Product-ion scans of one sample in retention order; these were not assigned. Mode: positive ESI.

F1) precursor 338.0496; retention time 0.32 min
71.0333;12 73.0310;3 88.0585;3 127.1044;2 177.0320;92 179.0293;100 285.0297;5

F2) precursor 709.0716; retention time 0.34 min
177.0430;15 179.0400;5 283.0500;18 285.0467;11 336.0540;100 338.0512;84 389.0565;12 391.0538;14 442.0603;27 444.0573;44 495.0625;12 497.0599;26 603.0669;3 656.0699;4 709.0738;11

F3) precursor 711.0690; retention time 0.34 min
177.0432;13 179.0402;7 283.0498;12 285.0471;15 287.0435;4 336.0538;55 338.0511;100 340.0478;34 389.0567;6 391.0535;19 393.0500;9 442.0600;12 444.0571;46 446.0540;33 495.0631;5 497.0609;26 499.0571;26 550.0656;2 552.0616;2 605.0631;5 658.0678;6 711.0701;17

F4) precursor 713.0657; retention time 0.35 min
177.0432;17 179.0397;13 198.0973;8 203.0512;7 219.0254;5 283.0498;9 285.0464;16 287.0436;7 336.0526;43 338.0503;100 340.0473;63 341.0076;3 342.0452;12 383.1153;3 390.7109;4 391.0549;6 393.0501;6 444.0563;14 446.0526;23 448.0518;8 497.0597;5 499.0526;8 501.0598;7 552.0576;3 660.0566;4 709.0776;3 711.0649;6 713.0674;18

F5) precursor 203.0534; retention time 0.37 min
104.9930;5 120.9657;100 162.1095;5 203.0520;48

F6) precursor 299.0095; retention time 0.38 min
69.0398;3 98.9201;2 112.8938;6 116.8923;6 130.9379;7 135.0031;100 135.0825;4 147.0736;2 150.9742;2 166.9510;8 187.0008;5 200.0677;2 201.0706;10 209.0196;2 216.9262;5 217.0022;5 217.1015;3 222.9877;5 243.0577;2 291.1221;5 299.0098;39

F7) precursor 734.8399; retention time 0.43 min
136.9396;23 218.9420;30 234.9173;32 284.9722;15 292.8759;50 300.9473;27 316.9209;100 332.8922;28 382.9531;11 398.9276;20 414.8974;19 448.9774;13 456.8800;24 464.9492;16 472.8566;16 496.9007;54 512.8712;23 530.9793;16 554.8625;40 570.8297;14 594.8774;69 595.0303;12 628.9567;29 636.8647;23 692.8575;27 692.9142;14 692.9942;20 734.8364;59

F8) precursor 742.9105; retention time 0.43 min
136.9380;21 218.9431;23 234.9147;10 284.9709;10 292.8759;28 300.9465;49 316.9204;34 382.9451;15 398.9234;20 456.8769;11 456.8987;7 464.9483;25 472.8582;9 480.9247;43 496.9016;18 546.9523;14 554.8589;13 554.8925;5 562.9275;67 578.9007;38 594.8691;8 636.8642;13 644.9352;22 660.9061;11 692.8530;10 734.8362;23 734.9435;9 742.9073;100

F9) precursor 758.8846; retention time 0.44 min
136.9398;27 218.9414;35 234.9156;22 284.9720;13 292.8735;10 300.9466;67 316.9200;100 332.8949;7 382.9474;20 398.9227;34 414.8979;20 464.9511;47 480.9221;91 496.9008;24 546.9717;8 562.8417;13 562.9273;93 578.9040;86 578.9531;9 594.8781;22 644.9327;11 660.9142;29 692.8345;9 734.8337;10 734.8550;7 742.7501;7 742.9071;72 758.8864;72

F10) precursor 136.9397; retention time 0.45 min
53.0395;1 67.0527;1 94.0704;3 96.0685;5 136.9403;100

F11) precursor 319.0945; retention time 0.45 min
94.9301;3 136.9398;9 136.9523;1 138.9384;15 160.9007;1 168.9467;1 176.8781;1 176.9317;2 218.9457;2 220.9419;5 221.1082;1 236.9165;2 236.9466;1 274.9074;3 294.9264;1 295.0135;17 295.1295;2 295.1490;2 295.1863;1 319.0945;100

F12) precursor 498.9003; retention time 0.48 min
136.9400;44 138.9368;11 160.9013;13 176.8738;37 176.8959;7 218.9405;32 220.9416;19 234.9169;10 236.9163;23 274.9104;14 277.0845;7 300.9477;29 300.9649;11 316.9191;43 318.9291;29 332.8943;8 338.0156;14 340.8802;27 353.0475;15 366.0170;12 398.9242;12 401.1521;8 425.1382;100 438.8564;52 496.9002;37 497.1552;13 497.1731;52 497.2315;23

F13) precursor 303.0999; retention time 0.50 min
62.9829;3 94.9296;16 122.9199;9 129.0710;4 136.9395;18 138.9380;73 160.9017;6 169.0478;6 220.9396;22 220.9690;5 220.9963;5 221.1264;21 257.1558;3 258.9423;8 277.0851;100 277.1164;5 281.1512;59 281.1779;15 286.2063;4 303.0982;93

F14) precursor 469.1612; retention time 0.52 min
409.1649;5 453.1666;100 463.2189;3 463.2651;44 469.1581;37

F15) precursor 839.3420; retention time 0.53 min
425.1351;69 453.1660;100 839.3391;15

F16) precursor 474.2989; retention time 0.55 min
59.0620;100 60.0644;11 60.0824;13 88.0770;7 88.1128;74 119.0850;57 135.0803;15 147.0645;3 281.1387;10 387.1802;5 411.9619;3 415.2111;82 416.2145;5 460.2726;6 472.7654;9

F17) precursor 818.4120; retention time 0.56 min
119.0854;11 135.0798;3 267.1230;2 281.1381;6 387.1801;24 404.2059;17 415.2118;100 432.2379;60 437.1933;10 818.4098;24

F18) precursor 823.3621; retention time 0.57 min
387.1796;5 404.2036;2 409.1617;20 415.2115;26 432.2386;10 437.1931;100 453.1666;4 818.4116;6 823.3645;26

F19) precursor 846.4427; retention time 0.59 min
119.0858;14 135.0805;5 281.1389;13 295.1182;3 397.2008;3 413.8883;2 415.2107;100 432.2371;44 846.4398;23

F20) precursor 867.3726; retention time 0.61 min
451.7225;5 453.1659;100 454.0638;24 454.2434;9 454.2897;2 454.3793;10 454.4090;12 454.5540;29 454.7206;22 454.8799;21 455.0558;13 867.3678;17

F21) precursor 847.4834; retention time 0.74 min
119.0856;13 120.0886;3 135.0802;3 281.1383;7 282.1412;3 415.2113;100 416.2158;99 432.2381;36 433.2423;36

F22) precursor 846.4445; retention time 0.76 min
119.0856;11 135.0801;3 281.1383;9 415.2102;100 432.2373;33 846.4413;16

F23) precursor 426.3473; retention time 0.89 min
71.0899;2 89.0595;8 101.0603;3 133.0853;16 171.1724;2 177.1129;9 195.1225;2 215.2005;5 221.1370;2 239.1470;3 259.2273;3 283.1751;40 353.1017;2 408.2737;2 409.1573;4 409.2471;2 409.2802;10 409.3148;81 426.3421;100

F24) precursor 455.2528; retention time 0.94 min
59.0614;45 119.0858;2 263.1276;3 397.1992;11 442.2575;49 453.7130;4 455.2536;100

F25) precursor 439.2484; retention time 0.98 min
91.0534;5 111.0423;5 117.0741;6 119.0844;100 133.0636;24 223.1686;6 227.1861;5 261.1113;52 263.1280;7 305.1331;9 305.2489;7 307.2609;6 341.2852;6 355.3001;7 359.2951;7 365.2810;6 373.3128;12 374.2303;5 383.2928;29 401.3031;36 419.2242;5 419.3141;59 422.3611;5 436.1616;86 436.2542;5 436.3410;59 437.1956;52 439.2468;73

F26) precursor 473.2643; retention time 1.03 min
59.0618;30 119.0854;1 135.0784;2 281.1374;2 309.1690;1 391.1579;1 415.2112;15 428.2151;1 460.2681;20 473.2642;100

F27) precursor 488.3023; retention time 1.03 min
74.0964;3 119.0853;16 133.0633;7 135.0802;7 177.1257;2 249.1112;6 277.1104;3 309.1688;6 319.1553;3 383.1857;4 415.2104;6 425.2337;13 428.2144;2 443.2031;2 443.2509;2 471.2694;2 473.2638;100 473.3421;6 488.2993;45

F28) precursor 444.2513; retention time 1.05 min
59.0633;5 119.0846;75 129.0534;4 130.9371;3 133.0645;8 135.0794;10 175.0563;5 235.1457;4 263.1249;8 264.1235;7 265.1329;10 279.1156;4 281.2430;2 287.0738;5 293.1371;6 299.2189;4 299.2588;32 343.1295;18 363.3336;3 395.1919;5 399.1969;22 399.2155;24 399.2396;6 409.3250;6 427.2097;52 427.3080;4 427.3530;4 444.2556;100

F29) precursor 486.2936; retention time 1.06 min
88.1123;3 119.0856;3 184.0732;26 285.2433;4 441.2239;4 450.2949;12 468.3075;100 486.2921;7

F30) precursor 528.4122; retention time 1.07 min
133.0855;4 177.1128;2 184.0725;38 371.2243;7 500.3119;10 511.3813;9 518.3228;100 528.4080;44

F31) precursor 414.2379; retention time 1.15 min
119.0848;15 133.0636;10 135.0800;16 149.0950;3 157.0993;3 171.1153;3 173.0969;2 199.1115;3 207.1006;14 208.1056;2 263.1268;31 264.1305;2 397.2006;100 398.2036;19 398.3263;31 414.2343;3

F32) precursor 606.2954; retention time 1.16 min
104.1063;2 146.9819;1 162.9547;1 385.2730;2 407.2543;4 487.2218;1 531.2466;32 547.2231;18 582.2953;3 590.3213;48 606.2956;100

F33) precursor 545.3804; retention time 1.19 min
104.1077;2 125.0000;4 184.0734;100 185.0764;28 385.2747;4 526.2943;3 527.3312;11

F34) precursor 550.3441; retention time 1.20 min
124.9994;7 184.0730;100 185.0755;26 491.2753;3 527.3297;8 545.3412;38 550.3452;15

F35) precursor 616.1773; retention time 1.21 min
498.1507;2 499.2225;10 557.1628;12 558.2932;35 616.1761;100

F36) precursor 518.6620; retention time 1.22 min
104.1072;4 125.0003;4 184.0735;81 311.2584;6 417.2428;2 476.3130;15 494.3246;100 500.3122;3

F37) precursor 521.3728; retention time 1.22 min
124.9996;4 184.0734;100 185.0762;26 503.3326;9 518.3248;3

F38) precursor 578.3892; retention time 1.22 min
124.9998;5 184.0732;100 185.0758;20 502.3301;2 503.3292;6 520.3394;60 521.3408;44 566.3160;2 578.3912;6

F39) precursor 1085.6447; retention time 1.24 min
184.0732;3 520.3389;15 542.3212;7 544.3400;17 566.3223;6 1063.6732;97 1085.6553;100

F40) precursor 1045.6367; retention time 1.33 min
184.0728;8 520.3399;56 526.3283;3 544.3399;100 568.3403;3 1045.6261;66

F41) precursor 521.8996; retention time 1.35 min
86.0972;4 104.1076;18 105.1105;5 124.9995;8 184.0734;100 185.0763;26 186.0775;5 338.2771;3 361.2734;5 502.2922;8 503.3322;28 504.3352;9 519.6807;2

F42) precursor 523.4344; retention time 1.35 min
104.1075;13 105.1101;7 124.9995;7 184.0727;100 185.0750;54 186.0776;42 187.0813;9 503.3315;17 504.3333;6 505.3381;40 520.3412;3 521.3422;72

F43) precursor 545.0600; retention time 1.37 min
86.0973;4 104.1079;19 105.1107;4 124.9996;6 184.0737;100 185.0764;19 258.1096;2 483.2491;3 526.3293;7 527.3334;35 542.3215;3

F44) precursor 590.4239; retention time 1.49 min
124.9998;5 133.0853;2 184.0734;100 291.2337;3 447.2560;3 531.2449;11 552.3455;10 570.3545;79 573.3988;11 590.4254;33

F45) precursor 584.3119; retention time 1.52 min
104.1074;3 184.0730;30 421.2296;2 478.3275;8 496.3394;100 497.3430;21 525.2393;17 554.3945;6 584.3112;83

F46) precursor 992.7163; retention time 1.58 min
184.0732;12 478.3286;9 479.3328;7 496.3392;100 497.3432;79 599.4377;6 600.4421;9 989.4909;11

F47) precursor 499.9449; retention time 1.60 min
104.1076;5 105.1114;3 124.9992;5 184.0728;36 185.0759;20 186.0776;24 187.0795;6 313.2695;2 315.2816;3 316.2833;3 443.2747;3 479.3273;2 480.3328;10 481.3392;15 496.3379;2 497.3374;3 498.3442;100

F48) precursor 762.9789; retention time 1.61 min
104.1073;10 184.0720;1 313.2705;1 363.2888;6 449.1962;1 467.2171;1 475.2152;1 478.2620;1 478.3299;7 479.3317;1 485.7768;1 486.2937;2 496.3377;4 497.3363;1 498.3466;1 499.3455;2 504.3057;10 510.3581;1 515.3127;8 515.8143;1 534.2927;7 555.1752;1 606.8547;1 614.2544;2 658.2810;1 670.2753;1 760.5278;1 762.9798;100

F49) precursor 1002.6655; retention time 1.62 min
459.2458;2 496.3396;26 515.3139;4 518.3212;17 762.9808;56 763.4816;10 991.6719;100 992.6765;11 1002.6603;53

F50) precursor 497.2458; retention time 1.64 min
60.0832;2 86.0980;6 87.1006;2 104.1079;27 105.1111;11 124.9999;10 184.0730;100 185.0760;43 258.1100;4 313.2737;3 314.2774;10 420.2589;4 478.3288;5 479.3326;71

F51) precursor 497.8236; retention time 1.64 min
86.0974;4 104.1077;19 105.1105;5 124.9996;8 184.0734;100 185.0763;27 186.0774;3 314.2767;5 479.3324;29 480.3350;6

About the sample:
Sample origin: Mus musculus
Material: plasma
Treatment: maternal Western diet plus BPA
Time: 10 months
Project: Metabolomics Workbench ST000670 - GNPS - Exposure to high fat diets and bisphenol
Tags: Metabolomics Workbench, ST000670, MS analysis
